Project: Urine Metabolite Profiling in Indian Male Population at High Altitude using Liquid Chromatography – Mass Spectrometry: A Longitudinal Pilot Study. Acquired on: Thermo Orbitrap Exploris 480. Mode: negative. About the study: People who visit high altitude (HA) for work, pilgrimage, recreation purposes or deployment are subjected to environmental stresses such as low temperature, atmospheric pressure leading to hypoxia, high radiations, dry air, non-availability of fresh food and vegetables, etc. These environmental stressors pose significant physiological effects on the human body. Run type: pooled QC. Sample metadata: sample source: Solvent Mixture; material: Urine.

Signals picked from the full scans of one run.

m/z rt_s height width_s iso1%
435.1392 244 4.0e6 5 24
273.0970 244 3.7e6 5 -
359.1557 244 2.0e6 6 -
243.1228 244 2.0e6 10 -
245.1133 245 1.6e7 7 12
346.0909 245 1.0e7 4 -
308.0764 245 8.6e6 6 16
304.0121 245 5.9e6 6 12
614.1928 245 5.9e6 3 -
621.2363 245 4.9e6 4 -
333.0815 245 4.1e6 5 18
348.0880 245 3.4e6 4 -
668.2034 246 1.2e7 4 33
119.0347 246 8.9e6 6 -
371.0968 246 6.9e6 7 17
619.0952 246 5.5e6 5 -
531.2221 246 5.4e6 5 26
275.0220 246 4.9e6 11 15
549.1918 246 3.6e6 4 21
184.0608 246 2.5e6 5 -
591.1005 246 2.3e6 5 -
607.0954 246 2.3e6 5 -
419.1543 247 1.4e7 8 20
271.1289 247 1.1e7 5 15
187.0604 247 5.6e6 5 -
455.0484 247 5.3e6 5 15
603.2023 247 4.6e6 4 -
665.1370 247 4.3e6 4 -
401.1073 247 3.8e6 7 22
661.1603 247 3.4e6 4 -
607.1495 247 3.3e6 5 32
144.0662 247 3.0e6 31 -
445.0970 247 2.9e6 5 -
777.2430 247 2.8e6 4 -
425.0382 247 2.5e6 5 -
236.0919 247 2.1e6 6 -
635.1266 248 5.1e6 5 -
379.0631 248 3.1e6 5 -
685.1537 248 3.1e6 4 38
274.0017 248 2.7e6 5 -
279.0532 248 2.5e6 4 -
391.1235 248 2.1e6 10 -
327.0646 249 1.1e7 4 14
234.9731 249 7.7e6 5 -
272.1030 249 6.2e6 5 -
161.0813 249 6.1e6 6 -
407.0273 249 5.9e6 5 14
198.0223 249 5.9e6 4 -
171.0657 249 4.0e6 6 -
586.0852 249 3.7e6 5 -
480.0657 249 2.8e6 4 -
127.0761 249 2.4e6 5 -
169.0500 249 2.3e6 9 -
316.1503 249 1.9e6 6 -
143.0709 250 7.2e6 5 -
264.0901 250 5.9e6 4 -
643.1290 250 5.7e6 3 -
618.1113 250 3.5e6 5 -
203.0553 251 2.3e6 5 -
300.1441 251 2.2e6 5 -
188.0921 252 1.2e7 5 9
197.8072 252 7.7e6 7 -
275.1126 252 7.5e6 5 -
521.0522 252 6.3e6 5 -
327.0708 252 4.9e6 6 18
354.0816 252 4.5e6 5 -
489.0261 252 4.4e6 4 -
165.0426 252 4.1e6 4 -
360.1398 252 3.9e6 6 -
457.1558 252 3.7e6 5 -
195.0404 252 3.7e6 4 -
319.1387 252 3.6e6 4 -
415.1229 252 3.0e6 5 -
305.0803 252 2.7e6 5 -
342.1292 252 2.6e6 5 -
116.0351 252 2.4e6 7 -
248.9701 252 2.2e6 26 -
261.0213 252 2.2e6 4 -
295.1387 252 2.0e6 4 -
621.1693 252 1.9e6 4 -
335.0430 253 1.2e7 5 12
355.0656 253 9.3e6 5 17
393.1387 253 6.4e6 5 17
101.0606 253 4.6e6 9 -
180.0658 253 3.9e6 5 -
616.0953 253 3.9e6 4 -
632.1267 253 3.6e6 4 -
389.1067 253 3.5e6 8 -
187.0969 253 3.3e6 19 -
265.0819 253 2.8e6 4 -
508.0207 253 2.5e6 4 -
123.0443 253 2.4e6 4 -
524.0156 253 2.4e6 3 -
186.9812 254 7.9e6 6 -
313.0917 254 3.8e6 4 -
197.0448 254 3.6e6 6 -
403.1229 254 3.3e6 5 -
232.0276 254 3.1e6 5 -
302.1234 254 2.6e6 5 -
394.1340 254 2.4e6 4 -
326.9474 254 2.2e6 5 -
493.1556 254 2.1e6 6 -
566.1495 255 1.2e7 4 29
229.1185 255 7.9e6 5 -
487.1010 255 5.3e6 4 24
371.0540 255 5.3e6 5 -
395.0273 255 4.8e6 5 -
392.0972 255 4.7e6 6 21
373.0760 255 4.2e6 5 -
366.1292 255 4.1e6 5 -
247.9903 255 3.0e6 6 -
183.0291 255 2.4e6 6 -
539.0989 255 2.1e6 5 -
455.0748 255 2.1e6 5 -
279.0975 256 1.7e7 4 -
261.0065 256 1.7e7 6 -
212.0015 256 1.3e7 5 -
302.1347 256 1.2e7 5 -
119.0347 256 9.1e6 11 -
399.0917 256 8.2e6 4 -
258.0069 256 5.4e6 6 -
474.1501 256 4.9e6 4 24
361.1490 256 3.6e6 7 -
284.1241 256 3.4e6 5 -
411.0794 256 2.9e6 4 -
556.2014 256 2.8e6 4 -
227.1028 256 2.8e6 4 -
300.0512 256 2.0e6 4 -
568.1286 256 1.9e6 4 -
366.0815 257 8.9e6 4 -
233.1022 257 8.2e6 8 10
570.1807 257 6.5e6 3 -
141.0553 257 4.9e6 6 -
368.0100 257 4.9e6 4 -
245.1134 257 4.7e6 5 -
371.0832 257 4.3e6 3 -
343.0657 257 3.9e6 5 -
368.0972 257 3.8e6 4 -
311.0873 257 3.5e6 5 -
277.1283 257 3.4e6 5 -
245.1385 257 3.3e6 9 -
357.0747 257 3.2e6 6 25
219.1230 257 2.3e6 6 -
123.0449 258 1.0e7 5 -
297.1082 258 8.9e6 4 -
269.1133 258 8.2e6 5 -
571.1868 258 6.2e6 4 -
175.0969 258 4.9e6 5 -
443.0498 258 4.2e6 4 -
243.1341 258 3.8e6 4 -
205.0169 258 3.6e6 6 -
153.0189 258 3.2e6 18 -
387.0918 258 3.1e6 6 -
373.1126 258 2.7e6 7 -
354.1292 258 2.4e6 4 -
181.9911 259 1.0e7 6 -
151.0396 259 9.5e6 4 -
377.1437 259 6.9e6 5 15
300.0714 259 6.4e6 5 -
180.0282 259 3.6e6 6 -
212.0637 259 3.3e6 5 -
291.9945 259 2.3e6 4 -
136.0162 259 2.3e6 4 -
239.9963 260 1.2e7 4 -
277.1184 260 3.1e6 8 25
545.0589 260 2.6e6 5 -
354.1181 260 2.5e6 4 -
335.0431 261 9.7e6 5 -
509.0410 261 8.8e6 5 -
356.0973 261 6.1e6 4 13
530.0954 261 5.0e6 4 29
199.8043 261 4.8e6 6 -
207.0325 261 4.6e6 5 -
549.1265 261 3.3e6 9 -
285.1445 261 3.1e6 4 -
226.3905 261 2.1e6 15 -
169.0501 261 2.0e6 6 -
172.9957 262 9.1e6 9 -
173.9905 262 8.8e6 11 -
172.9947 262 7.8e6 10 -
195.8101 262 7.6e6 7 -
368.9705 262 6.4e6 6 -
346.9886 262 6.0e6 7 9
275.1126 262 5.0e6 5 -
252.9472 262 3.9e6 10 -
219.0502 262 2.9e6 5 -
172.9834 262 2.5e6 8 -
637.1436 262 2.4e6 4 -
392.0466 262 2.4e6 7 -
433.0065 262 2.0e6 9 -
545.0951 262 1.9e6 5 -
327.0710 263 1.6e7 5 19
193.0346 263 1.4e7 5 -
594.0759 263 1.3e7 4 -
246.0796 263 7.7e6 4 21
501.0691 263 6.6e6 4 -
127.0398 263 6.2e6 5 -
172.0974 263 4.6e6 5 -
172.9971 263 3.3e6 10 -
357.0812 263 3.1e6 5 -
650.1312 263 2.5e6 4 -
125.0241 263 2.4e6 7 -
174.9949 264 9.3e6 10 -
172.9868 264 9.1e6 10 -
172.9860 264 8.6e6 10 -
550.1323 264 2.3e6 4 -
152.0110 264 1.9e6 4 -
254.1137 265 1.5e7 4 -
167.0344 265 1.0e7 6 -
328.0662 265 9.0e6 4 -
517.0637 265 8.9e6 4 19
162.0224 265 6.1e6 3 -
481.1004 265 4.2e6 4 -
593.1527 265 3.5e6 9 39
245.1385 265 2.8e6 4 -
502.0637 265 2.3e6 3 -
321.0275 265 2.0e6 3 -
203.9964 265 1.9e6 7 -
227.1029 266 1.7e7 5 16
505.0574 266 1.6e7 4 20
331.0594 266 1.1e7 4 13
668.1443 266 7.2e6 4 29
170.9752 266 6.7e6 6 -
217.0168 266 6.6e6 5 -
626.1198 266 5.5e6 4 20
270.0068 266 3.5e6 4 -
419.1112 266 2.3e6 5 -
656.1377 266 2.1e6 3 -
162.0225 267 1.1e7 4 -
245.1133 267 8.4e6 5 -
126.9856 267 7.9e6 6 -
291.0170 267 7.3e6 5 -
607.1256 267 4.2e6 5 -
219.1229 267 3.9e6 14 -
457.1267 267 3.6e6 6 -
226.3885 267 3.0e6 29 -
296.0223 267 2.9e6 6 -
163.0395 267 2.3e6 7 -
113.0605 268 1.1e7 4 9
284.1241 268 6.1e6 9 -
586.0851 268 6.1e6 4 -
258.0069 268 4.8e6 8 -
143.0346 268 4.6e6 6 -
605.0798 268 4.5e6 4 -
507.1270 268 4.4e6 4 -
366.0815 268 4.4e6 4 -
256.0276 268 3.9e6 5 -
435.0044 268 3.7e6 6 -
179.0456 268 3.5e6 6 -
312.0172 268 2.5e6 7 -
456.9864 268 2.0e6 6 -
185.0812 268 1.9e6 17 -
545.1427 269 1.5e7 5 17
340.9628 269 1.2e7 4 -
343.1020 269 9.1e6 5 17
285.1445 269 5.6e6 5 -
545.0021 269 5.1e6 4 -
116.0714 269 4.1e6 5 -
282.9883 269 3.7e6 6 -
540.0467 269 3.6e6 4 -
262.0060 269 3.5e6 5 -
547.1584 269 3.5e6 3 -
819.0868 269 3.4e6 4 -
154.0141 269 3.2e6 7 -
568.0778 269 3.1e6 5 -
326.0731 269 3.0e6 4 -
443.0638 269 2.6e6 4 -
263.0220 269 2.3e6 5 -
214.9648 269 2.2e6 8 -
605.1160 269 2.2e6 4 -
637.1423 269 2.2e6 5 -
108.0453 269 2.1e6 7 -
681.1680 269 2.0e6 5 -
255.9910 269 2.0e6 7 -
319.0958 269 2.0e6 4 -
539.1421 269 2.0e6 4 -
873.3436 270 1.6e7 5 42
277.1282 270 8.4e6 5 -
493.0097 270 5.5e6 5 -
472.1566 270 4.6e6 4 -
1135.3571 270 3.6e6 4 53
277.0014 270 3.5e6 7 -
262.0744 270 2.7e6 7 -
214.1077 270 2.6e6 4 -
179.0567 270 2.6e6 3 -
221.0480 270 2.6e6 5 -
589.0845 270 2.3e6 4 -
219.0866 271 1.5e7 5 -
327.0710 271 6.6e6 5 -
197.8072 271 5.2e6 4 -
392.1184 271 4.1e6 5 -
195.8100 271 3.7e6 4 -
566.1162 271 3.2e6 5 29
199.8042 271 2.4e6 4 -
329.0502 271 2.3e6 5 -
258.0974 271 1.9e6 5 -
216.0869 272 4.7e6 5 -
291.1075 272 3.7e6 4 -
521.1425 272 3.6e6 4 -
387.0919 272 3.1e6 5 -
393.0780 272 2.8e6 5 -
395.0272 272 2.3e6 7 -
121.0292 273 1.1e7 3 -
277.0377 273 7.9e6 7 -
244.9752 273 5.5e6 5 -
395.1179 273 4.3e6 4 -
345.0813 273 4.2e6 4 -
475.0536 273 4.2e6 5 -
187.0968 273 2.4e6 8 -
391.0260 274 1.7e7 5 11
301.0553 274 1.7e7 4 11
228.0327 274 1.2e7 5 7
311.0761 274 1.0e7 4 -
333.0816 274 8.4e6 5 -
254.1024 274 8.3e6 5 -
347.0870 274 7.0e6 5 21
100.0038 274 6.3e6 4 -
389.1074 274 6.2e6 5 18
316.1503 274 5.1e6 5 -
278.0694 274 5.0e6 7 -
259.0748 274 4.0e6 5 -
339.0707 274 3.6e6 4 -
183.0292 274 3.3e6 5 -
415.0866 274 2.5e6 5 -
322.0049 274 2.5e6 4 -
290.0694 274 2.3e6 4 -
632.0906 274 2.0e6 4 -
305.0325 275 1.7e7 5 12
234.0796 275 1.1e7 4 -
217.0168 275 5.7e6 5 -
275.1126 275 4.7e6 6 -
271.0813 275 3.4e6 4 -
601.1867 275 3.2e6 4 -
203.0819 275 2.2e6 4 -
122.0326 275 2.0e6 5 -
185.0449 275 1.9e6 4 -
268.0816 276 1.2e7 8 9
175.0969 276 9.9e6 7 10
303.0169 276 8.2e6 5 -
175.0241 276 7.3e6 6 -
531.1269 276 6.7e6 5 -
397.0907 276 6.0e6 4 -
246.0973 276 5.4e6 5 -
528.1273 276 4.8e6 5 -
300.1214 276 4.1e6 4 -
358.0766 276 3.8e6 7 -
263.1126 276 3.4e6 4 -
199.0605 276 3.0e6 5 -
547.1585 276 2.9e6 6 -
605.1637 276 2.8e6 4 -
306.9941 276 2.8e6 4 -
424.1961 276 2.8e6 4 -
281.1132 276 2.7e6 4 -
202.1077 276 2.6e6 5 -
310.0414 276 2.6e6 7 -
336.1190 276 2.4e6 6 -
675.2590 276 2.2e6 4 -
321.1056 276 1.9e6 5 -
654.2130 277 9.4e6 4 33
119.0347 277 7.9e6 6 7
570.1379 277 6.4e6 4 -
279.0533 277 6.2e6 4 -
519.1271 277 3.1e6 4 -
387.1281 277 2.8e6 6 -
347.1333 277 2.3e6 11 -
377.0532 277 2.1e6 4 -
242.9959 278 5.3e6 6 -
324.0219 278 5.0e6 4 -
214.1077 278 4.0e6 4 -
173.0812 278 3.4e6 43 -
327.1074 278 2.7e6 5 -
302.0328 278 2.5e6 8 -
231.0865 279 7.0e6 10 13
383.0969 279 6.9e6 5 -
330.1659 279 5.6e6 4 -
245.0115 279 4.8e6 6 -
187.0969 279 3.3e6 22 -
215.9965 279 3.1e6 7 -
312.0713 279 2.8e6 5 -
363.1646 279 2.1e6 13 24
258.0432 280 1.5e7 5 10
247.0272 280 1.5e7 8 12
373.0762 280 1.2e7 4 20
229.1185 280 1.2e7 4 -
253.1184 280 1.0e7 4 -
529.1180 280 9.6e6 7 24
197.8072 280 6.7e6 8 -
688.1351 280 6.6e6 4 28
518.1132 280 5.5e6 3 -
219.9957 280 4.9e6 7 -
195.8101 280 4.1e6 9 -
194.0816 280 4.0e6 4 -
199.8042 280 3.9e6 5 -
335.1337 280 3.2e6 5 -
373.1126 280 2.9e6 15 24
484.0571 280 2.5e6 4 -
241.1073 280 2.4e6 11 -
328.1503 280 2.4e6 4 -
403.1230 280 2.3e6 4 -
124.0161 280 2.2e6 5 -
